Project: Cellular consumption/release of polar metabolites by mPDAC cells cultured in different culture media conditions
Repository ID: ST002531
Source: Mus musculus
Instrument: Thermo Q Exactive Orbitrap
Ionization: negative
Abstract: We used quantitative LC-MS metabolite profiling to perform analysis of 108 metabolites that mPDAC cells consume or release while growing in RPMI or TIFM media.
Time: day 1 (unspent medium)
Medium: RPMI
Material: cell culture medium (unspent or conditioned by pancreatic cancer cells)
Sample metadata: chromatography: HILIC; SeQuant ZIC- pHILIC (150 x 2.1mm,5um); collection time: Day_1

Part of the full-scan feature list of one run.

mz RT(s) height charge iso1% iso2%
88.788 638 1.8e4 - - -
136.051 639 1.8e5 - - -
88.041 639 1.2e5 - - -
317.061 639 7.8e4 - - -
114.020 639 7.4e4 - - -
136.022 639 7.4e4 - - -
136.034 639 6.7e4 - - -
413.985 639 4.2e4 - - -
236.046 639 3.7e4 - - -
75.037 639 3.6e4 - - -
490.203 639 3.1e4 - - -
184.704 639 2.8e4 - - -
140.073 639 2.8e4 - - -
340.930 639 2.7e4 - - -
350.365 639 2.6e4 - - -
136.025 641 6.3e4 - - -
123.038 641 6.1e4 - - -
388.989 641 4.4e4 - - -
312.016 641 4.2e4 - - -
313.047 641 4.0e4 - - -
369.978 641 3.3e4 - - -
339.043 641 3.1e4 - - -
227.130 641 2.4e4 - - -
89.206 641 2.2e4 - - -
127.949 641 1.8e4 - - -
136.030 642 1.5e5 - - -
136.061 642 1.2e5 - - -
154.013 642 7.0e4 - - -
295.000 642 3.3e4 - - -
465.967 642 3.3e4 - - -
94.968 642 2.9e4 - - -
340.603 642 2.1e4 - - -
95.985 642 2.0e4 - - -
127.898 642 1.9e4 - - -
94.978 643 1.4e5 - - -
312.008 643 9.7e4 - - -
198.020 643 8.1e4 - - -
132.039 643 5.2e4 - - -
122.026 643 4.4e4 - - -
117.058 643 3.9e4 - - -
320.997 643 3.5e4 - - -
232.614 643 2.0e4 - - -
152.924 643 1.7e4 - - -
311.011 644 1.4e5 - - -
166.016 644 6.7e4 - - -
128.045 644 6.0e4 - - -
94.973 644 5.7e4 - - -
196.039 644 5.4e4 - - -
94.990 644 4.8e4 - - -
87.046 644 2.3e4 - - -
323.158 644 1.9e4 - - -
187.063 644 1.8e4 - - -
198.956 645 1.7e5 - - -
96.985 645 1.2e5 - - -
383.976 645 9.4e4 1 16 -
307.102 645 4.7e4 - - -
309.008 645 4.6e4 - - -
263.991 645 3.9e4 - - -
192.913 645 3.3e4 - - -
362.998 645 3.0e4 - - -
385.042 645 2.3e4 - - -
172.036 645 2.1e4 - - -
146.066 645 2.0e4 - - -
319.138 645 1.9e4 - - -
210.073 645 1.7e4 - - -
308.101 647 1.9e5 1 14 -
144.031 647 6.4e4 - - -
159.545 647 5.2e4 - - -
285.021 647 5.1e4 - - -
73.048 647 3.2e4 - - -
389.985 647 3.1e4 - - -
135.031 647 2.7e4 - - -
160.951 647 2.1e4 - - -
257.926 647 1.8e4 - - -
110.025 647 1.7e4 - - -
355.013 648 2.1e5 1 13 -
118.042 648 2.0e5 - - -
353.152 648 7.0e4 - - -
105.003 648 3.3e4 - - -
203.058 648 2.2e4 - - -
753.674 648 1.8e4 - - -
175.026 649 1.4e5 - - -
623.137 649 1.4e5 - - -
432.991 649 8.6e4 - - -
341.112 649 2.8e4 - - -
220.938 649 2.4e4 - - -
120.249 649 2.2e4 - - -
260.980 649 1.8e4 - - -
134.974 650 3.3e4 - - -
210.092 650 3.1e4 - - -
104.004 650 2.9e4 - - -
645.119 650 2.3e4 - - -
334.000 650 1.9e4 - - -
222.917 650 1.8e4 - - -
281.012 651 8.1e4 - - -
319.029 651 2.8e4 - - -
159.547 651 2.8e4 - - -
358.883 651 2.4e4 - - -
179.040 651 2.2e4 - - -
117.020 653 2.0e5 - - -
180.062 653 1.8e5 - - -
122.968 653 5.9e4 - - -
132.924 653 5.9e4 - - -
172.951 653 4.8e4 - - -
237.952 653 3.9e4 - - -
94.993 653 3.9e4 - - -
172.966 653 2.5e4 - - -
275.937 653 2.4e4 - - -
171.068 653 2.3e4 - - -
311.064 653 2.0e4 - - -
134.037 654 1.0e5 - - -
272.885 654 9.0e4 - - -
278.002 654 8.9e4 - - -
154.063 654 6.3e4 - - -
326.014 654 6.0e4 - - -
320.014 654 5.2e4 - - -
293.178 654 5.1e4 - - -
298.916 654 5.0e4 - - -
162.961 654 3.8e4 - - -
215.034 654 3.6e4 - - -
256.022 654 3.4e4 - - -
300.979 654 3.4e4 - - -
154.052 654 3.3e4 - - -
638.167 654 3.2e4 - - -
281.110 654 2.1e4 - - -
242.054 654 2.0e4 - - -
253.885 654 2.0e4 - - -
403.992 654 1.9e4 - - -
94.984 655 1.3e5 - - -
116.929 655 1.2e5 - - -
236.955 655 6.6e4 - - -
228.933 655 5.2e4 - - -
211.933 655 3.9e4 - - -
354.029 655 3.4e4 - - -
77.970 655 2.8e4 - - -
206.952 655 2.7e4 - - -
268.903 655 2.6e4 - - -
406.905 655 2.5e4 - - -
326.030 655 2.4e4 - - -
116.960 655 2.1e4 - - -
305.014 655 2.1e4 - - -
259.922 655 1.7e4 - - -
94.978 656 1.3e5 - - -
288.911 656 1.0e5 - - -
239.142 656 8.5e4 - - -
188.941 656 7.9e4 - - -
195.907 656 7.1e4 - - -
166.959 656 6.2e4 - - -
155.948 656 5.8e4 - - -
94.973 656 5.0e4 - - -
156.945 656 4.3e4 - - -
287.913 656 3.8e4 - - -
140.920 656 3.5e4 - - -
320.898 656 3.0e4 - - -
398.876 656 3.0e4 - - -
136.937 656 2.8e4 - - -
293.893 656 2.8e4 - - -
233.926 657 1.5e5 1 13 -
311.904 657 8.1e4 - - -
336.901 657 7.0e4 1 36 -
184.969 657 5.1e4 - - -
94.993 657 4.1e4 - - -
364.892 657 3.0e4 - - -
865.168 657 2.6e4 - - -
414.878 657 2.2e4 - - -
274.882 657 2.2e4 - - -
340.995 657 2.0e4 - - -
159.067 657 1.9e4 - - -
160.084 657 1.9e4 - - -
325.030 659 1.7e5 - - -
209.936 659 1.1e5 - - -
292.893 659 9.9e4 - - -
197.959 659 5.8e4 - - -
403.008 659 4.1e4 - - -
234.923 660 1.1e5 - - -
391.911 660 2.7e4 - - -
342.993 660 2.1e4 - - -
335.904 660 1.9e4 - - -
276.934 661 7.5e4 - - -
258.923 661 7.3e4 - - -
370.872 661 6.7e4 - - -
80.917 661 5.1e4 - - -
151.985 661 4.1e4 - - -
133.993 661 2.2e4 - - -
423.939 661 1.9e4 - - -
261.000 662 1.8e5 - - -
313.933 662 1.4e5 - - -
178.052 662 1.3e5 - - -
312.901 662 5.9e4 - - -
300.993 662 5.5e4 - - -
298.095 662 5.2e4 - - -
263.146 662 4.9e4 - - -
172.967 662 4.6e4 - - -
196.905 662 2.5e4 - - -
501.025 662 2.3e4 - - -
160.951 662 2.2e4 - - -
212.930 662 2.1e4 - - -
138.020 662 2.1e4 - - -
294.890 662 1.9e4 - - -
294.906 662 1.9e4 - - -
544.990 662 1.8e4 - - -
668.482 662 1.7e4 - - -
412.985 663 7.8e4 - - -
366.966 663 4.4e4 - - -
142.918 663 3.5e4 - - -
94.994 663 3.4e4 - - -
314.933 663 2.3e4 - - -
156.068 663 1.9e4 - - -
254.884 665 1.6e5 - - -
286.164 665 7.2e4 - - -
332.862 665 4.5e4 - - -
175.986 665 2.9e4 - - -
344.983 665 2.8e4 - - -
273.885 665 2.7e4 - - -
662.393 665 2.3e4 - - -
479.954 665 2.1e4 - - -
172.971 665 1.7e4 - - -
401.977 666 1.4e5 1 22 -
120.013 666 1.4e5 - - -
411.093 666 7.9e4 1 24 -
115.004 666 6.3e4 - - -
277.966 666 5.4e4 - - -
269.121 666 3.0e4 - - -
84.012 666 2.3e4 - - -
335.051 666 2.3e4 - - -
241.107 666 2.2e4 - - -
172.026 666 2.0e4 - - -
159.601 666 1.9e4 - - -
145.015 667 1.6e5 - - -
334.101 667 1.2e5 - - -
160.026 667 1.2e5 - - -
236.046 667 9.5e4 - - -
152.036 667 6.8e4 - - -
304.119 667 4.9e4 - - -
78.959 667 4.8e4 - - -
307.118 667 4.6e4 - - -
349.995 667 4.3e4 - - -
78.919 667 4.0e4 - - -
358.978 667 2.9e4 - - -
117.930 667 2.1e4 - - -
249.028 667 2.0e4 - - -
232.030 667 1.9e4 - - -
336.996 668 2.0e5 - - -
253.926 668 1.7e5 - - -
352.112 668 8.2e4 - - -
158.945 668 6.0e4 - - -
356.901 668 3.9e4 - - -
401.072 668 3.6e4 - - -
94.987 668 2.5e4 - - -
553.823 668 2.5e4 - - -
392.860 669 1.4e5 - - -
248.010 669 9.6e4 - - -
175.948 669 9.3e4 - - -
234.022 669 6.7e4 - - -
274.874 669 5.9e4 - - -
176.945 669 5.2e4 - - -
96.960 669 4.8e4 - - -
209.069 669 3.0e4 - - -
236.904 671 1.7e5 - - -
412.860 671 1.3e5 - - -
255.915 671 9.8e4 - - -
430.871 671 6.6e4 - - -
96.966 671 5.3e4 - - -
296.871 671 4.7e4 - - -
334.024 671 3.8e4 - - -
280.912 671 3.1e4 - - -
156.937 671 2.1e4 - - -
96.961 672 8.2e4 - - -
85.013 672 8.0e4 - - -
492.827 672 6.2e4 - - -
474.816 672 6.2e4 - - -
572.794 672 4.0e4 - - -
432.079 672 3.7e4 - - -
865.190 672 2.1e4 - - -
198.919 673 3.1e4 - - -
73.030 673 2.2e4 - - -
143.072 673 2.0e4 - - -
103.016 673 1.7e4 - - -
194.939 674 1.4e5 - - -
159.547 674 4.1e4 - - -
194.902 674 2.9e4 - - -
826.778 674 2.7e4 - - -
136.950 674 2.4e4 - - -
510.863 675 2.1e5 - - -
414.849 675 1.9e5 - - -
118.952 675 1.8e5 - - -
136.963 675 8.7e4 - - -
200.945 675 6.3e4 - - -
158.926 675 6.0e4 - - -
132.947 675 5.8e4 - - -
828.742 675 4.4e4 - - -
178.941 675 3.5e4 - - -
279.024 675 2.7e4 - - -
260.912 675 2.5e4 - - -
294.874 675 2.1e4 - - -
159.966 675 2.0e4 - - -
110.025 675 1.9e4 - - -
107.935 675 1.8e4 - - -
538.822 675 1.8e4 - - -
608.841 677 1.5e5 - - -
103.004 677 1.0e5 - - -
180.953 677 9.9e4 - - -
632.788 677 7.6e4 - - -
496.866 677 4.8e4 - - -
684.838 677 4.0e4 - - -
106.015 677 3.0e4 - - -
768.765 677 2.9e4 - - -
926.719 677 2.9e4 - - -
767.782 677 2.8e4 - - -
135.046 677 2.6e4 - - -
152.928 677 2.4e4 - - -
73.233 677 2.2e4 - - -
490.884 677 2.1e4 - - -
199.949 677 2.1e4 - - -
398.889 677 2.1e4 - - -
384.523 677 2.0e4 - - -
314.908 678 1.9e5 - - -
586.859 678 1.7e5 - - -
706.821 678 8.6e4 - - -
201.977 678 7.7e4 - - -
197.897 678 5.2e4 - - -
212.891 678 3.6e4 - - -
718.792 678 3.2e4 - - -
669.802 678 2.9e4 - - -
523.372 678 2.3e4 - - -
806.762 678 2.3e4 - - -
902.775 678 1.9e4 - - -
198.895 678 1.9e4 - - -
180.901 678 1.8e4 - - -
96.978 679 1.2e5 - - -
140.978 679 8.9e4 - - -
804.798 679 3.8e4 - - -
149.995 679 2.0e4 - - -
115.957 679 2.0e4 - - -
216.930 680 1.7e5 - - -
730.765 680 4.7e4 - - -
115.004 680 4.6e4 - - -
681.777 680 2.6e4 - - -
778.773 680 1.8e4 - - -
96.967 682 1.4e5 - - -
194.955 682 5.8e4 - - -
392.908 682 5.1e4 - - -
638.185 682 3.0e4 - - -
335.051 682 2.6e4 - - -
132.050 682 2.1e4 - - -
620.814 682 2.0e4 - - -
72.218 682 1.7e4 - - -
326.063 683 3.7e4 - - -
728.801 683 3.4e4 - - -
680.796 683 2.9e4 - - -
139.981 683 2.6e4 - - -
652.762 683 2.4e4 - - -
556.834 683 2.3e4 - - -
423.933 683 1.9e4 - - -
104.414 683 1.8e4 - - -
85.251 683 1.7e4 - - -
137.033 684 1.4e5 1 17 -
332.984 684 1.3e5 - - -
630.824 684 6.7e4 - - -
532.844 684 6.1e4 - - -
242.992 684 4.0e4 - - -
283.051 684 2.2e4 - - -
202.032 684 1.9e4 - - -
96.974 685 1.1e5 - - -
356.930 685 7.2e4 - - -
534.808 685 6.3e4 - - -
234.003 685 4.0e4 - - -
135.022 685 3.5e4 - - -
237.011 685 2.6e4 - - -
75.000 685 2.4e4 - - -
518.823 685 2.3e4 - - -
409.148 685 2.3e4 - - -
516.025 685 2.2e4 - - -
118.015 685 2.0e4 - - -
469.732 685 1.8e4 - - -
458.856 686 4.5e4 - - -
450.089 686 4.4e4 - - -
115.004 686 4.1e4 - - -
258.952 686 3.7e4 - - -
134.019 686 2.6e4 - - -
159.485 686 2.2e4 - - -
498.848 686 2.1e4 - - -
631.805 686 2.1e4 - - -
202.984 686 2.0e4 - - -
294.400 686 1.9e4 - - -
312.984 688 1.6e5 - - -
74.024 688 7.2e4 - - -
454.842 688 5.6e4 - - -
638.167 688 3.5e4 - - -
319.974 688 3.5e4 - - -
378.889 688 3.3e4 - - -
169.986 688 2.8e4 - - -
143.109 688 2.7e4 - - -
159.603 688 2.1e4 - - -
171.068 688 1.8e4 - - -
436.951 688 1.8e4 - - -
137.024 689 2.1e5 - - -
434.867 689 6.0e4 - - -
182.022 689 2.5e4 - - -
456.849 689 2.4e4 - - -
